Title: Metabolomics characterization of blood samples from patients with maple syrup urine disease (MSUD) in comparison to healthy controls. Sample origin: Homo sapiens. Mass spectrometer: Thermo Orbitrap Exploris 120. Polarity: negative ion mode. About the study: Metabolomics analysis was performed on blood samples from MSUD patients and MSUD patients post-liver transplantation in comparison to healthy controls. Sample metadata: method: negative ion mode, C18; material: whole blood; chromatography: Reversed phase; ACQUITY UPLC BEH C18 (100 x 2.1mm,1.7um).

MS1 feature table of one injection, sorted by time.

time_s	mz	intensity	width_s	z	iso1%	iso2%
25	184.915	2.8e5	1	-	-	-
25	378.914	3.4e6	1	1	17	16
25	452.922	3.2e6	2	-	-	-
25	536.883	2.5e6	2	-	-	-
25	520.909	1.8e6	2	-	-	-
25	604.871	1.7e6	2	-	-	-
25	310.927	1.6e6	2	1	15	17
25	446.902	1.3e6	1	-	-	-
25	498.915	1.1e6	1	-	-	-
25	281.073	1.1e6	2	-	-	-
25	349.061	1.1e6	1	-	-	-
25	374.906	1.1e6	2	-	-	-
25	514.888	9.2e5	2	-	-	-
25	417.048	8.2e5	1	-	-	-
25	338.988	8.0e5	2	-	-	-
25	582.876	8.0e5	1	-	-	-
25	650.864	7.0e5	1	-	-	-
25	442.893	6.1e5	2	-	-	-
25	526.855	5.0e5	2	-	-	-
25	394.888	4.9e5	1	-	-	-
25	157.011	4.8e5	2	-	-	-
25	594.842	4.5e5	1	-	-	-
25	433.021	4.4e5	1	-	-	-
25	678.806	3.6e5	1	-	-	-
25	462.876	3.1e5	1	-	-	-
25	610.815	3.0e5	2	-	-	-
25	468.896	3.5e6	1	-	-	-
25	484.870	1.6e6	1	-	-	-
25	416.883	1.5e6	2	-	-	-
25	348.896	1.5e6	2	-	-	-
25	552.857	1.5e6	1	-	-	-
25	620.844	1.1e6	2	-	-	-
25	368.906	9.4e5	1	-	-	-
25	636.819	4.9e5	1	-	-	-
25	327.010	4.7e5	1	-	-	-
25	334.919	4.3e5	1	-	-	-
25	266.932	3.6e5	2	-	-	-
25	500.844	3.5e5	1	-	-	-
25	390.901	2.8e6	1	-	-	-
25	406.875	2.7e6	1	-	-	-
25	259.022	2.4e6	2	1	8	-
25	186.938	2.2e6	2	-	-	-
25	300.932	2.1e6	2	-	-	-
25	474.862	2.1e6	1	-	-	-
25	196.946	1.6e6	2	-	-	-
25	354.861	1.3e6	1	-	-	-
25	232.932	1.3e6	1	-	-	-
25	422.849	1.2e6	1	-	-	-
25	300.919	1.1e6	1	-	-	-
25	357.020	1.0e6	1	-	-	-
25	333.059	1.0e6	2	-	-	-
25	490.836	1.0e6	1	-	-	-
25	280.908	9.8e5	2	-	-	-
25	228.949	8.0e5	1	-	-	-
25	210.950	6.9e5	1	-	-	-
25	160.961	3.6e5	1	-	-	-
26	238.931	3.2e6	3	-	-	-
26	284.916	2.8e6	1	-	-	-
26	312.885	2.7e6	2	-	-	-
26	306.919	2.5e6	2	-	-	-
26	396.846	1.3e6	1	-	-	-
26	380.872	1.1e6	1	-	-	-
26	390.880	9.9e5	2	-	-	-
26	286.874	8.4e5	1	-	-	-
26	300.890	8.3e5	1	-	-	-
26	464.833	8.3e5	1	-	-	-
26	130.957	7.8e5	2	-	-	-
26	344.853	7.6e5	1	-	-	-
26	324.890	6.9e5	1	-	-	-
26	308.916	6.3e5	2	-	-	-
26	207.999	5.7e5	1	-	-	-
26	392.878	3.8e5	2	-	-	-
26	474.842	2.9e5	1	-	-	-
26	222.915	3.5e6	2	-	-	-
26	260.872	3.3e6	2	-	-	-
26	170.944	2.4e6	2	-	-	-
26	328.859	2.3e6	2	-	-	-
26	254.906	2.0e6	2	-	-	-
26	322.893	1.7e6	2	-	-	-
26	296.890	1.7e6	2	-	-	-
26	246.894	1.5e6	2	-	-	-
26	306.877	1.3e6	2	-	-	-
26	302.856	1.3e6	2	-	-	-
26	240.929	1.2e6	2	-	-	-
26	224.912	1.2e6	2	-	-	-
26	290.903	1.1e6	2	-	-	-
26	262.869	1.0e6	2	-	-	-
26	298.887	9.9e5	2	-	-	-
26	203.056	9.5e5	2	-	-	-
26	330.856	9.5e5	1	-	-	-
26	412.820	8.3e5	1	-	-	-
26	256.903	7.7e5	2	-	-	-
26	358.848	7.2e5	2	-	-	-
26	338.867	7.1e5	1	-	-	-
26	176.910	7.0e5	2	-	-	-
26	380.851	6.9e5	2	-	-	-
26	370.801	6.5e5	4	-	-	-
26	296.869	6.0e5	5	-	-	-
26	342.874	5.7e5	2	-	-	-
26	406.854	5.5e5	1	-	-	-
27	234.869	3.4e6	3	-	-	-
27	120.927	2.5e6	2	-	-	-
27	250.843	2.3e6	2	-	-	-
27	236.866	2.3e6	3	-	-	-
27	244.877	1.9e6	2	-	-	-
27	228.903	1.8e6	2	-	-	-
27	302.835	1.8e6	2	-	-	-
27	304.833	1.8e6	2	-	-	-
27	160.915	1.6e6	2	-	-	-
27	252.840	1.5e6	2	-	-	-
27	220.871	1.4e6	2	-	-	-
27	238.889	1.3e6	2	-	-	-
27	230.900	1.3e6	2	-	-	-
27	278.830	1.2e6	2	-	-	-
27	212.020	1.2e6	3	-	-	-
27	296.848	1.1e6	2	-	-	-
27	286.861	1.1e6	2	-	-	-
27	241.093	9.5e5	3	-	-	-
27	162.912	9.1e5	2	-	-	-
27	298.845	8.5e5	2	-	-	-
27	280.874	8.5e5	2	-	-	-
27	240.887	4.8e5	2	-	-	-
27	225.061	3.7e6	2	-	-	-
27	294.804	2.1e6	2	-	-	-
27	163.990	1.8e6	2	-	-	-
27	179.055	1.6e6	2	-	-	-
27	308.801	1.4e6	3	-	-	-
27	368.756	1.4e6	2	-	-	-
27	236.845	1.4e6	2	-	-	-
27	310.798	1.3e6	2	-	-	-
27	218.874	1.3e6	2	-	-	-
27	234.848	1.1e6	2	-	-	-
27	276.832	1.1e6	2	-	-	-
27	384.731	1.1e6	3	-	-	-
27	366.760	1.0e6	2	-	-	-
27	138.920	1.0e6	5	-	-	-
27	292.827	9.7e5	3	-	-	-
27	310.778	9.1e5	2	-	-	-
27	326.772	8.2e5	2	-	-	-
27	442.689	8.1e5	2	-	-	-
27	382.734	8.1e5	2	-	-	-
27	370.754	7.7e5	3	-	-	-
27	140.917	6.8e5	8	-	-	-
27	350.786	6.2e5	7	-	-	-
27	444.686	5.9e5	3	-	-	-
27	324.775	5.9e5	2	-	-	-
27	312.796	5.3e5	2	-	-	-
27	484.674	4.3e5	4	-	-	-
27	184.831	4.2e5	4	-	-	-
27	504.690	4.1e5	7	-	-	-
27	350.768	3.5e5	7	-	-	-
27	246.832	3.1e5	3	-	-	-
28	189.004	3.5e6	3	-	-	-
28	284.775	3.4e6	2	-	-	-
28	228.064	2.8e6	9	-	-	-
28	203.020	2.6e6	2	-	-	-
28	268.801	2.5e6	4	-	-	-
28	346.775	2.2e6	8	-	-	-
28	210.842	2.1e6	2	-	-	-
28	112.895	2.0e6	4	-	-	-
28	282.778	2.0e6	4	-	-	-
28	286.772	1.9e6	7	-	-	-
28	226.816	1.9e6	3	-	-	-
28	176.009	1.9e6	3	-	-	-
28	228.860	1.7e6	9	-	-	-
28	266.804	1.6e6	3	-	-	-
28	300.749	1.5e6	6	-	-	-
28	270.798	1.5e6	7	-	-	-
28	344.778	1.4e6	8	-	-	-
28	154.880	1.4e6	7	-	-	-
28	166.860	1.4e6	4	-	-	-
28	362.749	1.4e6	8	-	-	-
28	304.790	1.3e6	4	-	-	-
28	191.001	1.3e6	3	-	-	-
28	298.752	1.2e6	2	-	-	-
28	302.746	1.2e6	4	-	-	-
28	224.819	1.2e6	7	-	-	-
28	209.081	1.1e6	3	-	-	-
28	208.845	1.1e6	3	-	-	-
28	110.071	1.1e6	3	-	-	-
28	404.733	9.8e5	3	-	-	-
28	74.024	9.7e5	3	-	-	-
28	420.707	9.6e5	2	-	-	-
28	294.824	9.4e5	3	-	-	-
28	288.769	9.1e5	2	-	-	-
28	360.752	9.0e5	8	-	-	-
28	211.970	8.5e5	2	-	-	-
28	364.746	8.4e5	3	-	-	-
28	228.813	8.4e5	4	-	-	-
28	242.790	8.1e5	7	-	-	-
28	155.059	7.7e5	2	-	-	-
28	342.733	7.6e5	2	-	-	-
28	426.715	7.3e5	7	-	-	-
28	409.882	7.3e5	3	-	-	-
28	406.731	7.3e5	4	-	-	-
28	352.783	6.5e5	2	-	-	-
28	358.707	6.2e5	2	-	-	-
28	199.967	6.1e5	5	-	-	-
28	344.731	5.6e5	3	-	-	-
28	178.006	5.4e5	3	-	-	-
28	424.718	5.4e5	3	-	-	-
28	72.008	5.2e5	3	-	-	-
28	240.793	5.2e5	6	-	-	-
28	306.788	5.2e5	7	-	-	-
28	402.736	5.1e5	3	-	-	-
28	500.648	5.0e5	5	-	-	-
28	478.666	5.0e5	3	-	-	-
28	436.681	4.5e5	3	-	-	-
28	304.743	4.3e5	6	-	-	-
28	351.924	3.7e5	3	-	-	-
28	113.035	3.9e6	3	-	-	-
28	188.067	3.5e6	2	-	-	-
28	214.883	3.4e6	9	-	-	-
28	189.988	3.1e6	3	-	-	-
28	114.019	2.7e6	3	-	-	-
28	191.067	2.6e6	2	-	-	-
28	288.816	2.6e6	8	-	-	-
28	286.819	2.4e6	8	-	-	-
28	218.078	2.4e6	2	-	-	-
28	127.050	2.2e6	2	-	-	-
28	167.022	1.7e6	2	-	-	-
28	181.038	1.7e6	3	-	-	-
28	168.857	1.5e6	4	-	-	-
28	230.858	1.3e6	8	-	-	-
28	395.952	1.3e6	2	-	-	-
28	302.793	1.2e6	4	-	-	-
28	290.814	1.0e6	7	-	-	-
28	190.038	9.8e5	3	-	-	-
28	191.986	9.5e5	3	-	-	-
28	275.994	9.3e5	3	-	-	-
28	122.984	9.2e5	3	-	-	-
28	337.994	8.7e5	4	-	-	-
28	212.839	8.4e5	7	-	-	-
28	471.882	8.2e5	3	-	-	-
28	205.017	8.2e5	2	-	-	-
28	364.793	8.1e5	4	-	-	-
28	455.908	7.5e5	2	-	-	-
28	397.949	7.2e5	3	-	-	-
28	169.019	7.1e5	2	-	-	-
28	422.704	7.0e5	3	-	-	-
28	411.926	7.0e5	2	-	-	-
28	393.908	6.8e5	3	-	-	-
28	138.914	6.8e5	11	-	-	-
28	469.885	6.5e5	3	-	-	-
28	251.005	6.4e5	3	-	-	-
28	413.924	6.2e5	2	-	-	-
28	181.965	5.9e5	3	-	-	-
28	333.953	5.7e5	2	-	-	-
28	272.795	5.4e5	7	-	-	-
28	418.710	5.3e5	7	-	-	-
28	464.736	5.2e5	2	-	-	-
28	286.970	4.9e5	3	-	-	-
28	277.991	4.7e5	5	-	-	-
28	349.926	4.4e5	3	-	-	-
28	411.879	4.2e5	3	-	-	-
28	407.885	4.1e5	7	-	-	-
28	378.723	3.9e5	4	-	-	-
28	211.083	3.8e5	3	-	-	-
28	223.994	3.8e5	3	-	-	-
28	237.091	3.7e5	3	-	-	-
28	318.720	3.2e5	3	-	-	-
28	285.903	3.1e5	2	-	-	-
28	219.045	3.8e6	2	-	-	-
28	292.072	3.2e6	3	-	-	-
28	168.835	3.1e6	2	-	-	-
28	202.083	3.1e6	3	-	-	-
28	225.986	2.7e6	3	-	-	-
28	232.094	2.5e6	3	-	-	-
28	275.054	2.4e6	2	-	-	-
28	96.951	2.3e6	3	-	-	-
28	287.987	2.0e6	2	-	-	-
28	229.012	2.0e6	11	-	-	-
28	259.105	1.6e6	2	-	-	-
28	354.072	1.4e6	2	-	-	-
28	219.062	1.4e6	2	-	-	-
28	346.991	1.3e6	9	-	-	-
28	155.865	1.3e6	2	-	-	-
28	303.960	1.0e6	2	-	-	-
28	181.071	1.0e6	3	-	-	-
28	174.828	1.0e6	3	-	-	-
28	246.073	1.0e6	2	-	-	-
28	294.069	9.9e5	2	-	-	-
28	227.983	9.2e5	3	-	-	-
28	277.051	8.7e5	2	-	-	-
28	78.945	7.8e5	13	-	-	-
28	119.946	7.3e5	4	-	-	-
28	189.051	7.3e5	3	-	-	-
28	457.953	7.3e5	2	-	-	-
28	272.007	6.6e5	3	-	-	-
28	283.945	6.3e5	2	-	-	-
28	183.035	6.2e5	2	-	-	-
28	273.971	5.7e5	3	-	-	-
28	248.863	5.3e5	9	-	-	-
28	154.892	4.7e5	10	-	-	-
28	335.950	4.6e5	5	-	-	-
28	285.942	4.5e5	3	-	-	-
28	265.021	4.4e5	4	-	-	-
28	99.925	4.3e5	3	-	-	-
28	407.945	3.9e5	2	-	-	-
28	192.035	3.7e5	2	-	-	-
28	386.762	3.5e5	4	-	-	-
29	205.082	3.3e6	3	-	-	-
29	266.005	3.2e6	3	-	-	-
29	164.835	3.0e6	3	-	-	-
29	199.804	2.8e6	3	-	-	-
29	445.052	2.8e6	2	-	-	-
29	172.899	2.7e6	12	-	-	-
29	212.062	2.6e6	2	-	-	-
29	172.829	2.6e6	2	-	-	-
29	565.047	2.5e6	3	-	-	-
29	135.894	2.2e6	3	-	-	-
29	206.001	2.1e6	2	-	-	-
29	232.047	2.0e6	2	-	-	-
29	241.960	1.7e6	3	-	-	-
29	300.049	1.6e6	3	-	-	-
29	189.034	1.3e6	2	-	-	-
29	244.023	1.3e6	2	-	-	-
29	272.065	1.2e6	2	-	-	-
29	219.978	1.1e6	2	-	-	-
29	294.047	1.0e6	2	-	-	-
29	152.995	9.5e5	3	-	-	-
29	132.899	8.6e5	3	-	-	-
29	686.014	8.0e5	2	-	-	-
29	234.044	7.7e5	2	-	-	-
29	361.919	7.5e5	3	-	-	-
29	201.802	7.5e5	2	-	-	-
29	345.945	7.0e5	3	-	-	-
29	281.979	7.0e5	2	-	-	-
29	587.029	6.9e5	2	-	-	-
29	137.891	6.8e5	2	-	-	-
29	78.971	6.5e5	8	-	-	-
29	299.919	6.4e5	2	-	-	-
29	158.846	6.2e5	2	-	-	-
29	439.085	6.0e5	2	-	-	-
29	165.040	5.6e5	2	-	-	-
29	243.957	5.2e5	2	-	-	-
29	353.968	4.9e5	2	-	-	-
29	302.101	3.4e5	7	-	-	-
29	628.055	3.4e6	2	1	14	-
29	120.011	2.7e6	2	-	-	-
29	523.076	1.5e6	2	-	-	-
29	96.966	1.4e6	2	-	-	-
29	96.965	9.0e5	4	-	-	-
29	644.030	9.0e5	2	-	-	-
29	579.026	8.1e5	2	-	-	-
29	701.988	7.9e5	2	-	-	-
29	209.066	7.2e5	2	-	-	-
29	246.109	6.9e5	2	-	-	-
29	726.032	5.5e5	2	-	-	-
29	128.891	5.3e5	2	-	-	-
29	428.026	4.4e5	2	-	-	-
29	404.950	4.4e5	7	-	-	-
29	525.073	4.3e5	2	-	-	-
29	362.965	3.7e5	4	-	-	-
30	233.078	2.2e6	3	-	-	-
30	260.089	1.5e6	4	-	-	-
30	366.057	1.4e6	2	-	-	-
30	343.994	1.2e6	2	-	-	-
30	253.130	7.2e5	3	-	-	-
30	216.099	7.0e5	3	-	-	-
30	428.057	5.5e5	2	-	-	-
30	96.976	3.3e5	2	-	-	-
30	187.019	2.3e6	2	-	-	-
30	203.067	2.0e6	3	-	-	-
30	321.206	1.2e6	3	-	-	-
30	219.098	1.0e6	2	-	-	-
30	266.070	9.4e5	2	-	-	-
30	159.077	9.4e5	2	-	-	-
30	130.061	8.3e5	2	-	-	-
30	201.135	7.4e5	2	-	-	-
30	426.022	6.5e5	2	-	-	-
30	155.045	5.2e5	2	-	-	-
30	207.836	4.5e5	6	-	-	-
31	322.044	3.2e6	2	-	-	-
31	105.018	3.0e6	5	-	-	-
31	347.075	2.2e6	2	-	-	-
31	380.987	1.9e6	2	-	-	-
31	189.087	1.5e6	3	-	-	-
31	217.083	1.5e6	2	-	-	-
31	613.139	1.0e6	2	-	-	-
31	322.114	9.4e5	2	-	-	-
31	247.093	8.9e5	6	-	-	-
31	261.073	8.4e5	6	-	-	-
31	274.105	8.3e5	6	-	-	-
31	349.072	8.2e5	2	-	-	-
31	114.055	7.6e5	7	-	-	-
31	132.012	7.6e5	2	-	-	-
31	203.103	6.8e5	5	-	-	-
31	230.114	6.8e5	2	-	-	-
31	177.033	6.1e5	3	-	-	-
31	402.969	5.8e5	2	-	-	-
31	540.053	2.1e6	2	-	-	-
31	173.092	1.9e6	3	-	-	-
31	199.037	1.4e6	2	-	-	-
31	155.009	1.3e6	3	-	-	-
31	208.072	1.1e6	2	-	-	-
31	442.987	9.9e5	3	-	-	-
31	211.001	9.9e5	3	-	-	-
31	134.046	9.2e5	4	-	-	-
31	384.032	9.0e5	3	-	-	-
